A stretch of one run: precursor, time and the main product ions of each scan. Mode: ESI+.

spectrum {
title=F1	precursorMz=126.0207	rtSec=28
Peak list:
98.9839:6.2
109.0981:7.7
126.0202:100.0
}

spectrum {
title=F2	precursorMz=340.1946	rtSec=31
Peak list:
86.0954:26.8
87.0989:3.4
132.1006:100.0
133.1040:6.0
136.0725:4.6
182.0836:4.6
209.0878:3.4
210.0646:3.8
218.9920:4.8
338.1800:11.3
}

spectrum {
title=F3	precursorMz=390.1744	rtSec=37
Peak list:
86.0970:7.5
123.0532:12.9
135.8428:7.5
136.0746:45.6
165.0524:22.3
182.0798:100.0
183.0840:9.2
196.0282:8.3
209.0865:8.8
317.0098:8.2
}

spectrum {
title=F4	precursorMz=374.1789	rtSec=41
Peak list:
97.0238:15.0
120.0792:60.2
121.0834:15.0
136.0598:15.7
149.0539:17.1
165.9073:14.3
166.0869:100.0
167.0937:18.9
239.8264:12.9
294.0451:13.3
}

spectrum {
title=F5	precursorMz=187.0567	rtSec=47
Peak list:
98.9739:100.0
134.9973:29.9
139.9987:26.9
144.9744:14.4
145.9980:15.5
158.0112:24.6
159.0232:14.4
162.9901:26.1
163.7929:17.0
187.0541:73.5
}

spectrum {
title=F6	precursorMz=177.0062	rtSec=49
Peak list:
98.9746:100.0
110.0694:9.6
116.9836:28.5
130.0513:14.8
130.9993:9.6
136.0253:12.7
152.9664:10.0
156.0101:11.3
160.0741:59.1
177.0050:40.6
}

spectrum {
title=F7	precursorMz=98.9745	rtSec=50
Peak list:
98.9735:100.0
99.0386:7.5
}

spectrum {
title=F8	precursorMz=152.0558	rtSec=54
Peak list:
104.9696:11.2
110.0351:21.2
110.9740:16.4
119.0165:11.5
127.0145:7.4
130.9639:8.9
134.9424:7.8
135.0241:13.4
136.0383:21.2
152.0575:100.0
}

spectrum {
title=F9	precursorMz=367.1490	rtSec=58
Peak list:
129.0685:9.3
136.0603:16.9
156.0811:21.1
229.0948:12.2
230.0965:11.2
231.0793:13.2
247.1050:21.1
276.1245:8.3
323.0065:10.2
367.1523:100.0
}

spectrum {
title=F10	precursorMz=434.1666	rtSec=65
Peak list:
120.0787:2.0
136.0574:2.8
137.0446:100.0
138.0481:11.1
234.0892:1.7
259.9946:2.0
269.0875:16.0
337.0474:1.7
341.1395:1.6
384.0719:1.7
}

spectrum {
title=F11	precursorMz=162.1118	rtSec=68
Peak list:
98.9743:17.4
101.0078:7.7
103.0345:6.6
116.9842:10.1
120.0423:25.6
139.0349:7.5
144.9731:7.0
145.0088:14.8
146.0252:7.7
162.1111:100.0
}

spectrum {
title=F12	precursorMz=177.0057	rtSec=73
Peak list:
98.9736:100.0
116.9877:26.7
131.0625:16.0
132.9597:11.8
133.0316:10.7
148.0260:17.2
158.9962:26.3
160.9495:11.5
166.9912:12.6
177.0042:27.1
}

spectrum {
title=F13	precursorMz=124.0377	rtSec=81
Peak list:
98.9763:7.0
124.0377:100.0
}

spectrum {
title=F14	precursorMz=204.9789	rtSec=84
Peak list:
98.9751:100.0
125.0854:13.3
132.9582:14.6
145.0056:23.5
146.0247:12.4
158.9775:28.5
159.0028:18.9
162.9901:12.4
163.0155:15.5
177.0054:26.3
}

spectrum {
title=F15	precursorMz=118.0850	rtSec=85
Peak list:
98.9702:15.2
98.9866:10.0
115.0496:8.8
118.0846:100.0
}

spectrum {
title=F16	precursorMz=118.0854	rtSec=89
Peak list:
89.0667:4.9
98.9745:38.7
118.0855:100.0
}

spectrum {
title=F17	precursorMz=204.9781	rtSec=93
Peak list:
98.9728:46.3
116.9855:23.9
158.9719:100.0
158.9967:62.8
162.9998:22.8
163.0152:21.4
176.9805:66.7
177.0067:50.5
195.0146:21.1
204.9806:18.2
}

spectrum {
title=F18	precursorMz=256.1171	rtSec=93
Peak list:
132.9585:15.1
153.9812:19.7
155.9726:59.5
173.9840:42.4
192.9779:13.6
195.1373:17.8
215.9938:48.9
230.9899:13.3
239.1540:15.1
256.1154:100.0
}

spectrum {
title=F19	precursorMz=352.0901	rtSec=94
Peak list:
97.0251:16.4
112.0493:100.0
113.0531:18.2
130.0472:15.6
224.0889:17.8
245.0501:14.6
311.1859:12.7
332.1175:16.0
350.1354:12.7
352.0848:32.0
}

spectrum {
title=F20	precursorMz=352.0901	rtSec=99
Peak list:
97.0278:42.0
112.0500:100.0
209.9578:8.8
217.0711:8.8
237.0305:11.5
289.9687:10.7
291.0104:11.2
307.9533:8.8
322.0184:10.0
350.1193:11.0
}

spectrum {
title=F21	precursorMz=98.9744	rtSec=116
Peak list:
98.9745:100.0
99.0070:2.5
99.0456:5.4
}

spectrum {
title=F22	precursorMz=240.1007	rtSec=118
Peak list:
98.9768:6.2
129.0493:4.9
136.1077:4.5
140.0009:19.1
157.0764:5.5
173.0100:4.7
196.1066:4.7
197.0068:5.2
224.9838:5.7
240.1004:100.0
}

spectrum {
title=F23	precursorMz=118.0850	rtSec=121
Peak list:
98.9766:37.3
118.0855:100.0
}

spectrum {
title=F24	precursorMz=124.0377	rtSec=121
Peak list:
110.9752:9.6
124.0387:100.0
}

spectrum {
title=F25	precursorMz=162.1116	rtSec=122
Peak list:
84.0146:12.0
84.9562:8.7
98.9718:38.9
116.9887:20.0
120.9797:12.0
134.9384:15.6
144.9788:42.6
145.0028:26.2
152.9662:8.4
162.1130:100.0
}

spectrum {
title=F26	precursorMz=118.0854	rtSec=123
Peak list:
98.9745:13.4
118.0847:100.0
}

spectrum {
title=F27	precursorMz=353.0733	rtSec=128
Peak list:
81.0313:14.8
97.0276:100.0
112.0376:16.1
169.0965:20.2
223.0352:16.1
227.0636:26.5
241.0430:15.2
266.9772:18.8
279.0416:19.7
313.2044:14.4
}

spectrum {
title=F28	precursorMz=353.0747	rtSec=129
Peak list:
97.0266:100.0
113.0357:12.6
127.0159:6.6
225.0343:15.8
232.0359:7.9
250.0379:6.8
258.0728:7.7
271.0120:7.0
314.9713:7.9
353.0768:13.5
}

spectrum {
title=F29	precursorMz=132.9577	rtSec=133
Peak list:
85.9670:34.9
86.0954:42.2
87.0256:30.3
115.9463:19.3
132.9578:100.0
}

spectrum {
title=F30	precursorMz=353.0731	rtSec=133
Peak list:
97.0277:100.0
98.0322:13.1
136.0650:11.9
177.0315:9.9
205.0924:10.2
227.0685:20.3
264.0848:10.9
265.0435:13.4
313.2012:11.4
353.0725:12.9
}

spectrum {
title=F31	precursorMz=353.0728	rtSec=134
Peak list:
97.0274:100.0
131.0650:11.7
157.0088:12.7
167.0417:14.1
227.0662:19.6
230.1240:12.0
306.0161:11.3
316.0159:11.7
351.0399:11.3
353.0721:16.1
}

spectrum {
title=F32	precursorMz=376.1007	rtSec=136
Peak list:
97.0288:12.8
119.0360:9.4
136.0609:100.0
148.9945:15.3
276.0721:17.3
294.0522:9.7
317.9737:10.2
320.0449:9.9
343.0162:9.9
376.1038:40.1
}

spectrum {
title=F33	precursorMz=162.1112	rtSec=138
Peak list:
84.9586:29.2
85.0314:10.2
98.0630:7.2
98.9731:32.1
116.9837:15.4
119.9563:7.9
125.0253:9.2
144.9793:29.5
146.0198:11.5
162.1094:100.0
}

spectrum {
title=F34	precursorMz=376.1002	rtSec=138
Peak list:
111.0420:15.7
119.0315:12.5
123.0613:11.1
134.9976:10.7
136.0611:100.0
137.0660:12.9
138.9776:14.6
151.0103:12.5
167.0760:12.5
376.1002:44.7
}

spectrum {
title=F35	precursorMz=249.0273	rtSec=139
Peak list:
91.0488:9.7
98.9748:12.0
114.9751:11.5
136.0596:86.6
150.0779:10.1
151.0903:12.4
189.0059:77.0
207.0188:100.0
225.0310:38.7
230.0496:21.2
}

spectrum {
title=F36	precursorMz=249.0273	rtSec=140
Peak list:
98.9746:25.3
136.0579:15.4
143.0019:19.4
152.1452:12.6
161.0047:13.0
177.0417:15.4
178.0314:12.6
189.0068:100.0
191.0590:11.9
207.0137:50.6
}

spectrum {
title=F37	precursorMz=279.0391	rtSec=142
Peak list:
98.9726:46.1
99.9769:17.2
158.9955:100.0
177.0045:40.7
178.0070:20.1
195.0157:39.7
219.0194:51.5
237.0322:22.1
277.1774:17.7
277.2444:18.1
}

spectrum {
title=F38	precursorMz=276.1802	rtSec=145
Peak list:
85.0283:22.0
154.0877:9.6
155.9743:14.4
171.1328:9.3
177.0050:14.1
195.0137:10.2
233.0616:10.4
234.0871:10.2
247.0584:11.0
276.1782:100.0
}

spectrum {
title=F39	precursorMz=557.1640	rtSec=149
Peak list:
188.0693:58.1
189.0750:13.1
205.0971:100.0
206.0957:18.7
353.0729:10.4
356.9932:10.4
390.0708:9.5
406.9598:11.6
408.8016:12.8
446.7801:9.2
}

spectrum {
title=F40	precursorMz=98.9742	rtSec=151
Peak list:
97.9697:2.4
98.9749:100.0
}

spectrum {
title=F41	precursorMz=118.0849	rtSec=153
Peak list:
76.9283:8.0
88.9873:6.1
96.9935:6.4
98.9735:30.7
115.0555:5.4
118.0859:100.0
}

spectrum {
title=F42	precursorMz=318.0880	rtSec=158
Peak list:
142.9469:10.3
155.9946:14.9
185.1648:19.5
189.1196:13.7
213.1538:14.5
218.0664:10.7
219.0231:11.1
258.0643:60.3
276.0735:100.0
315.8717:13.4
}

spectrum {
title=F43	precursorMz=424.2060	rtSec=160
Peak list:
145.0558:8.4
146.0583:13.1
188.0670:37.4
189.0761:11.2
205.0783:10.3
205.0963:13.1
220.1182:100.0
242.0961:9.8
398.8724:11.2
407.0577:8.7
}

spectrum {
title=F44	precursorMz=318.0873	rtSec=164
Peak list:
146.0132:13.9
200.0627:18.6
213.1594:21.4
227.0337:10.1
258.0609:24.4
276.0765:100.0
292.0468:13.3
300.1912:13.0
316.1203:10.7
316.1374:14.8
}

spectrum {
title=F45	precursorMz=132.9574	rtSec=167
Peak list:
86.0800:19.0
86.0968:20.4
116.9371:16.9
117.0555:17.6
132.9582:100.0
}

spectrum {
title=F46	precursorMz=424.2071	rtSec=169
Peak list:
94.9482:6.8
117.0555:7.8
146.0579:10.8
148.1151:7.4
188.0379:6.8
188.0700:100.0
205.0960:68.6
206.0690:8.0
220.1181:91.7
335.0850:6.5
}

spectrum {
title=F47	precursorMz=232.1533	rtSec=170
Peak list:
83.0164:9.9
85.0226:14.2
86.0948:18.2
98.9759:16.2
99.0459:12.2
106.9876:10.9
121.0032:9.9
174.9632:11.2
190.9600:17.5
232.1525:100.0
}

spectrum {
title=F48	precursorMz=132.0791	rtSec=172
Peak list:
84.9557:8.7
86.0939:18.6
87.0987:6.7
104.9045:10.9
105.0693:7.7
111.0225:10.3
113.9648:10.9
115.0580:7.4
117.0573:21.2
132.0801:100.0
}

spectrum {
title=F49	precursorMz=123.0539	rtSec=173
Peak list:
105.0686:6.4
106.0308:4.0
120.0299:8.8
123.0539:100.0
}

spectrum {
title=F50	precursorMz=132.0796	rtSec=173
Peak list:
86.0967:9.7
117.0557:18.5
118.0614:4.7
130.0599:6.5
132.0783:100.0
}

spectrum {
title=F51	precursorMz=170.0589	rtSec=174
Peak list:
111.0439:8.7
115.0516:15.1
121.0056:9.3
127.8393:10.5
128.9848:32.6
140.9586:7.8
146.9960:13.4
148.0455:10.8
151.0313:9.3
170.0607:100.0
}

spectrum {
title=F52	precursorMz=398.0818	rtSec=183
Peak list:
136.0613:14.6
148.9946:21.9
158.0389:11.5
247.1130:7.9
250.0976:7.5
263.0255:12.6
374.1168:6.5
396.1700:11.0
396.2231:7.9
398.0868:100.0
}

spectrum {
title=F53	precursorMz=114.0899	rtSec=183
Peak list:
86.9847:8.6
90.9485:14.4
100.9432:14.1
108.9555:5.8
114.0898:100.0
}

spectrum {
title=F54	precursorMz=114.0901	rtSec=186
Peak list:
90.9341:4.8
100.9383:3.2
108.9556:3.6
114.0903:100.0
}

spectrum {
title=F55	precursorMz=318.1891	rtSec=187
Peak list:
115.0735:9.4
120.0797:9.9
129.1022:14.3
157.0842:8.8
187.0660:9.7
203.1001:8.3
236.1502:9.2
306.2028:12.9
316.1916:21.5
318.1873:100.0
}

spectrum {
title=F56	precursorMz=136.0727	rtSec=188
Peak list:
96.9891:11.6
128.9929:12.4
130.0294:12.4
136.0724:100.0
}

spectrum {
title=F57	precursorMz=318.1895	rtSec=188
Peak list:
86.0943:5.3
97.0608:4.5
115.0755:18.5
130.0483:5.7
146.0567:7.5
157.0828:7.4
203.0999:4.6
306.1942:7.5
316.1373:4.7
318.1874:100.0
}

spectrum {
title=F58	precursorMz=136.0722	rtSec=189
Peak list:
132.0443:13.5
134.0159:9.8
136.0718:100.0
}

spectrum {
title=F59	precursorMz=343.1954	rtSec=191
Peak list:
86.0929:72.9
120.0803:74.0
129.1011:66.7
136.0749:63.5
163.0803:100.0
231.0932:62.5
300.1772:67.7
305.6854:54.2
340.8735:64.6
341.1829:95.8
}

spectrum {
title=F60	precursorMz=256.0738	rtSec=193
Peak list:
84.0791:8.5
86.0975:6.8
112.0495:100.0
132.9590:14.2
155.9703:10.9
156.0759:8.7
209.1300:6.5
239.1415:10.6
254.1148:7.7
256.0724:11.7
}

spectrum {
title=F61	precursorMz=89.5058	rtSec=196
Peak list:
77.9726:6.2
77.9995:36.2
78.1081:4.2
81.9946:15.4
82.9958:21.2
87.0024:100.0
}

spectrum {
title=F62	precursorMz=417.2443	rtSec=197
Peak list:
86.0960:12.2
129.1004:5.1
130.0960:3.6
158.0919:4.1
175.1159:13.8
225.1193:4.0
231.1158:5.4
271.1776:3.4
415.2210:10.8
417.2450:100.0
}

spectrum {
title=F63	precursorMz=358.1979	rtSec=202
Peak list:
86.0943:15.5
98.0577:12.2
136.0608:32.2
148.0602:12.4
245.1148:82.9
246.1191:14.6
320.6957:15.3
340.1984:12.8
356.2068:17.6
358.1965:100.0
}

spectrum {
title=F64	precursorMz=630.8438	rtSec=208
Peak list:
129.1014:23.3
185.1656:9.6
209.0928:7.2
371.1185:6.0
519.6134:6.0
581.3018:7.5
628.2861:8.3
628.3236:6.1
629.3162:6.4
630.8455:100.0
}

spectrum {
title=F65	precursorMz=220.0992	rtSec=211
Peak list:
83.0493:6.1
98.9750:22.7
136.0756:6.1
139.9994:10.3
148.0414:9.7
149.0469:6.7
159.0374:7.1
174.1140:9.3
175.0189:5.7
220.0986:100.0
}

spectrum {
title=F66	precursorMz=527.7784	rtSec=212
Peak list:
86.0966:7.4
129.1007:28.0
187.1435:40.7
215.1367:7.8
220.1087:6.8
524.9604:95.2
525.2947:100.0
525.6251:37.8
525.9681:16.7
527.7838:34.9
}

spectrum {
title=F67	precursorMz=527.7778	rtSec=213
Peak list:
125.0690:14.6
129.1016:28.5
136.0579:12.7
171.1174:15.2
187.1452:24.3
524.9582:100.0
525.0629:11.6
525.2906:85.1
525.6285:34.8
527.7833:72.8
}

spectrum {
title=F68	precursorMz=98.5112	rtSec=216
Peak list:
86.9687:100.0
}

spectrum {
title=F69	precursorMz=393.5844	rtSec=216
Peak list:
136.0611:100.0
137.0634:7.4
144.0786:5.6
178.0740:8.1
198.0673:5.8
243.0863:12.1
330.0622:7.0
341.1253:8.9
348.0704:67.5
349.0801:5.6
}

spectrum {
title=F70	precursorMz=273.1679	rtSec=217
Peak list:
84.0810:31.7
120.0791:100.0
121.0825:20.4
129.0998:79.9
141.0636:30.6
159.0724:23.9
160.0724:18.3
187.0676:32.4
244.1614:16.6
246.1804:23.9
}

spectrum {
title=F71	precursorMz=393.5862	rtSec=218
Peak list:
97.0284:9.6
129.1000:13.2
136.0604:100.0
137.0566:8.3
148.0608:8.3
243.0857:9.8
272.1455:8.6
342.1310:10.5
348.0715:20.1
391.1995:7.3
}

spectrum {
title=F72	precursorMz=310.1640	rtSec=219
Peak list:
85.0271:28.8
86.0935:4.5
121.0646:22.1
129.1005:6.0
130.0506:3.3
136.0787:3.3
149.0577:3.4
251.1021:4.0
252.0884:4.1
310.1630:100.0
}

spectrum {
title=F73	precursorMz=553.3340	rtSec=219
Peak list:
129.0983:7.1
169.1324:8.4
183.1141:3.9
197.1272:9.2
211.1419:6.0
246.1854:4.4
308.1575:7.8
343.2342:18.1
344.2339:6.7
553.3336:100.0
}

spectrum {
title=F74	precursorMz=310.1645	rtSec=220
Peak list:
85.0269:29.9
136.0795:11.8
144.1004:9.7
149.0583:12.3
198.0445:9.0
251.0924:18.5
252.0912:10.7
263.0289:12.6
286.1351:12.1
310.1651:100.0
}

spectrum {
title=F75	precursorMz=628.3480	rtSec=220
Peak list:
129.0997:75.0
155.0826:25.0
209.0917:25.8
211.1456:23.5
345.1737:20.0
624.6827:40.4
624.9868:31.5
625.3257:64.6
625.6472:25.0
628.3453:100.0
}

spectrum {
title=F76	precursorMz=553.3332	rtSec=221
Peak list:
129.1008:5.1
130.0858:4.0
147.1130:6.1
169.1317:15.9
183.1105:2.9
197.1259:7.2
246.1810:4.9
308.1592:10.0
343.2338:22.8
553.3326:100.0
}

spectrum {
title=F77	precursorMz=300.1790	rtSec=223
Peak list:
79.0536:10.2
84.0777:8.2
85.0273:16.7
121.0823:11.9
141.0941:9.9
143.1135:9.7
171.1066:8.0
183.1517:13.5
232.1187:15.3
300.1808:100.0
}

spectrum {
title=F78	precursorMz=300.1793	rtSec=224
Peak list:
95.0857:10.2
97.0628:9.1
120.0781:9.4
144.0990:9.1
176.1294:10.5
232.1166:9.2
241.1051:8.9
261.1785:7.2
282.1912:7.4
300.1786:100.0
}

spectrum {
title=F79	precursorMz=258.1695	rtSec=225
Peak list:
85.0277:30.2
115.0748:4.4
155.9773:1.8
158.9932:2.6
177.0049:4.2
184.0764:2.1
195.0186:1.7
199.0986:5.6
213.1395:2.6
258.1685:100.0
}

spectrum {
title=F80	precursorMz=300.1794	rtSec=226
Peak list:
95.0896:15.1
97.0601:17.1
120.0815:11.8
122.0660:13.0
130.0692:11.8
132.0927:9.4
171.1177:20.1
204.0989:9.4
243.0780:10.7
300.1797:100.0
}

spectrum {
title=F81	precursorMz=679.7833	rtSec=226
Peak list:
211.1439:20.1
226.1585:24.4
244.0940:22.0
652.0268:18.9
676.3245:30.3
676.6689:22.0
676.9855:22.4
677.3225:49.6
677.8556:18.1
679.7852:100.0
}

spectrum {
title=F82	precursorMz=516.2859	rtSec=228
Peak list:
157.0955:35.4
185.0933:30.8
187.1445:66.9
215.1355:38.0
321.6910:27.6
409.2174:58.4
409.7171:31.8
513.2811:29.2
514.2860:100.0
516.2811:72.1
}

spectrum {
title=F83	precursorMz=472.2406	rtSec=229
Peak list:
84.0782:40.3
120.0785:35.5
129.1008:49.2
148.0594:52.1
344.1817:50.5
469.2213:24.5
470.1805:30.4
470.2292:20.4
470.2834:20.7
472.2446:100.0
}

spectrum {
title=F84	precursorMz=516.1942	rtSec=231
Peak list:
96.0804:3.6
129.1010:2.6
167.1180:3.7
205.0645:2.2
375.1136:3.0
403.1073:2.6
488.2040:3.5
489.2004:2.0
514.2809:2.9
516.1922:100.0
}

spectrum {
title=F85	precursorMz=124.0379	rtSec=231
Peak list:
104.0031:4.0
113.9616:12.7
124.0377:100.0
}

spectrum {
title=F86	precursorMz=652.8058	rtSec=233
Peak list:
86.0936:14.4
129.1006:54.0
197.1272:20.1
199.0757:17.0
213.0877:26.1
226.1176:17.0
240.1336:18.4
342.1239:21.9
650.8029:17.9
652.8092:100.0
}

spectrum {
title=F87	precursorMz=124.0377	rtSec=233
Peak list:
81.9339:5.2
113.9590:5.2
114.0313:6.0
121.0125:6.0
121.0657:4.7
124.0375:100.0
}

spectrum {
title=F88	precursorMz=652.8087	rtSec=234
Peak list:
126.0552:17.9
129.1014:40.9
130.0500:17.3
227.1002:19.2
240.1337:21.4
342.1360:16.8
347.1225:16.8
377.1416:24.7
650.2703:19.5
652.8084:100.0
}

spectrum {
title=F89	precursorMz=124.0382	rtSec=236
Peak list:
113.9425:2.5
113.9637:16.2
114.9671:1.9
124.0376:100.0
}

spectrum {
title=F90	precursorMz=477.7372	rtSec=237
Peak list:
86.0954:30.0
129.1001:23.9
130.0459:38.3
230.0946:23.9
235.1268:27.0
237.9962:25.7
284.1216:25.2
469.1851:23.5
475.2629:43.0
477.7439:100.0
}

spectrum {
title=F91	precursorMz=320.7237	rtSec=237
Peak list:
86.0948:10.8
143.1163:100.0
144.1205:11.9
147.1138:16.8
171.1118:55.8
199.1851:9.1
226.1591:9.4
244.1638:92.9
245.1701:9.8
320.7205:14.5
}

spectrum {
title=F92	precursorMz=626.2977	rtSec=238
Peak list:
86.0953:52.3
101.0727:41.4
129.1048:30.2
213.1236:86.0
227.1020:33.3
247.1287:31.1
394.2098:34.2
395.1901:30.2
624.3317:81.1
626.2951:100.0
}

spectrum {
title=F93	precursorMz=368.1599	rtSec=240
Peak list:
86.0974:30.3
120.0826:32.8
130.0847:21.7
136.0757:100.0
188.0755:59.8
205.1000:24.6
211.0711:19.3
264.1254:21.7
292.0074:18.4
366.2082:24.6
}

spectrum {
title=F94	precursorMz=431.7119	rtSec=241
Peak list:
86.0967:13.4
104.0518:21.1
120.0809:16.4
129.1007:26.0
136.0776:14.6
227.1093:12.7
326.1508:13.4
366.2031:16.4
415.2546:16.2
431.7143:100.0
}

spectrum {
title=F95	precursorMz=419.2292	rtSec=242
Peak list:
104.0500:10.6
129.1022:10.6
130.0492:12.0
130.0858:11.2
169.1335:20.2
197.1249:13.5
217.1371:13.3
245.1315:18.4
272.1560:18.0
419.2262:100.0
}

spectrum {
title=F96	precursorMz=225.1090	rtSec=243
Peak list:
148.0376:11.1
158.0181:10.2
166.0316:9.0
166.0497:12.2
180.0631:9.3
180.1368:10.2
184.9522:11.1
201.1404:8.2
208.0631:12.8
225.1081:100.0
}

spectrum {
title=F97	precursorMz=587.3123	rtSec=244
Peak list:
129.1008:20.4
133.0606:22.5
240.1336:20.6
358.1956:19.2
455.2493:31.5
530.7758:21.1
536.2535:24.6
585.3248:22.8
585.7889:17.3
587.3124:100.0
}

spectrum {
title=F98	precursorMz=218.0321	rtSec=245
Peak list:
92.9394:63.6
116.9828:100.0
131.0510:47.3
132.1000:87.2
158.0774:63.6
162.1174:49.1
175.1240:47.3
191.0197:56.4
192.0102:50.9
195.1210:54.5
}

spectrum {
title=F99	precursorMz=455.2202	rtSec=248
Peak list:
84.0776:12.9
86.0942:16.9
116.0707:65.1
129.1011:36.0
130.0522:19.3
156.0588:11.0
217.1174:12.9
352.0958:11.2
448.0703:11.2
455.2187:100.0
}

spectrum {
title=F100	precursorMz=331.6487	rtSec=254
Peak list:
103.0522:25.3
120.0790:100.0
143.0791:24.6
184.0634:23.9
199.1765:27.5
213.1577:28.2
250.1061:30.3
299.1490:23.9
325.1880:24.6
329.6887:30.3
}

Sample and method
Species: Mus musculus
Acquired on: Bruker impact HD (Q-TOF)
Study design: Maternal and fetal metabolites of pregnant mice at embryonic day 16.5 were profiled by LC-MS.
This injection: time: embryonic day 16.5
Project: Maternal and fetal metabolites GF/SPF E16.5 (mouse)
